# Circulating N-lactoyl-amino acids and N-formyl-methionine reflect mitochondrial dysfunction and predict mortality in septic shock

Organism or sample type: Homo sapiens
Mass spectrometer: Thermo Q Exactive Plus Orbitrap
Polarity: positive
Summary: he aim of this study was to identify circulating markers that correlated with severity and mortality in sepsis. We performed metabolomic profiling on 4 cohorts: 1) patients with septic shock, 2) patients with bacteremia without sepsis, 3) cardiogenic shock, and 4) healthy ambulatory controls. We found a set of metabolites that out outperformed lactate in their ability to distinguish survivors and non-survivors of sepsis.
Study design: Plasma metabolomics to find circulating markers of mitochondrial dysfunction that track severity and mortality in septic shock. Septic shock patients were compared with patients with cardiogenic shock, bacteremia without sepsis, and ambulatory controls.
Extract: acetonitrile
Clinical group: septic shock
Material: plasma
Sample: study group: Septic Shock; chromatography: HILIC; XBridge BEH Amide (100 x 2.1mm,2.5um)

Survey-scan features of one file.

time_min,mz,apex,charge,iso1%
5.16,158.045,2.7e5,-,-
5.18,208.069,1.9e6,-,-
5.18,250.099,1.8e6,-,-
5.18,390.085,1.6e6,-,-
5.18,458.202,1.4e6,-,-
5.18,145.050,1.2e6,-,-
5.18,365.105,8.7e5,-,-
5.18,97.028,8.6e5,-,-
5.18,214.119,8.1e5,-,-
5.18,342.139,6.8e5,-,-
5.18,127.039,6.5e5,-,-
5.18,89.042,6.5e5,-,-
5.18,163.060,6.4e5,-,-
5.18,184.133,5.7e5,-,-
5.18,214.053,5.6e5,-,-
5.18,371.125,5.6e5,-,-
5.18,517.063,5.5e5,-,-
5.18,145.061,4.9e5,-,-
5.18,370.064,4.7e5,-,-
5.18,151.070,4.3e5,-,-
5.18,393.228,4.2e5,-,-
5.18,163.071,3.9e5,-,-
5.18,436.036,3.1e5,-,-
5.18,102.045,2.6e5,-,-
5.18,245.059,2.3e5,-,-
5.18,158.081,2.0e5,-,-
5.20,483.147,1.7e6,1,22
5.20,463.157,1.1e6,-,-
5.20,478.192,1.0e6,-,-
5.20,371.215,9.8e5,2,47
5.20,195.038,9.7e5,-,-
5.20,434.181,8.5e5,-,-
5.20,724.397,7.8e5,-,-
5.20,76.039,6.6e5,-,-
5.20,257.075,5.5e5,-,-
5.20,420.090,5.4e5,-,-
5.20,88.039,4.9e5,-,-
5.20,317.056,4.8e5,-,-
5.20,84.044,4.7e5,-,-
5.20,272.134,3.4e5,-,-
5.20,292.102,2.9e5,-,-
5.20,109.029,2.8e5,-,-
5.20,254.088,2.6e5,-,-
5.20,144.982,2.5e5,-,-
5.20,192.087,2.2e5,-,-
5.20,255.108,1.7e5,-,-
5.20,197.048,1.6e5,-,-
5.22,347.095,1.7e6,-,-
5.22,286.120,1.7e6,-,-
5.22,281.113,1.1e6,-,-
5.22,188.092,1.1e6,-,-
5.22,190.094,8.8e5,-,-
5.22,225.047,5.0e5,-,-
5.22,119.045,4.7e5,-,-
5.22,218.139,4.3e5,-,-
5.22,206.102,4.0e5,-,-
5.22,227.085,3.5e5,-,-
5.22,390.137,3.4e5,-,-
5.22,227.128,3.1e5,-,-
5.22,314.085,2.6e5,-,-
5.22,266.070,2.4e5,-,-
5.22,423.147,1.8e5,-,-
5.24,228.084,1.8e6,-,-
5.24,349.202,1.6e6,2,27
5.24,197.053,1.4e6,-,-
5.24,141.027,1.0e6,-,-
5.24,344.207,6.2e5,-,-
5.24,132.066,5.9e5,-,-
5.24,267.121,5.5e5,-,-
5.24,289.089,5.3e5,-,-
5.24,402.054,5.1e5,-,-
5.24,391.101,5.1e5,-,-
5.24,224.113,4.8e5,-,-
5.24,397.122,4.4e5,-,-
5.24,229.082,3.7e5,-,-
5.24,221.063,3.1e5,-,-
5.24,304.158,2.7e5,-,-
5.24,258.119,2.5e5,-,-
5.24,402.140,2.2e5,-,-
5.24,431.166,2.1e5,-,-
5.24,421.200,2.1e5,-,-
5.24,399.126,1.7e5,-,-
5.24,214.069,1.7e5,-,-
5.24,359.124,1.6e5,-,-
5.24,307.027,1.3e5,-,-
5.24,74.060,1.3e5,-,-
5.24,262.165,1.1e5,-,-
5.25,246.091,1.5e6,-,-
5.25,348.129,1.3e6,1,15
5.25,291.119,1.2e6,1,14
5.25,641.299,1.2e6,-,-
5.25,127.050,1.2e6,-,-
5.25,70.703,1.1e6,-,-
5.25,344.134,1.1e6,-,-
5.25,112.051,9.4e5,-,-
5.25,191.103,7.3e5,-,-
5.25,190.108,6.6e5,-,-
5.25,139.050,5.9e5,-,-
5.25,189.123,5.6e5,-,-
5.25,343.064,5.5e5,-,-
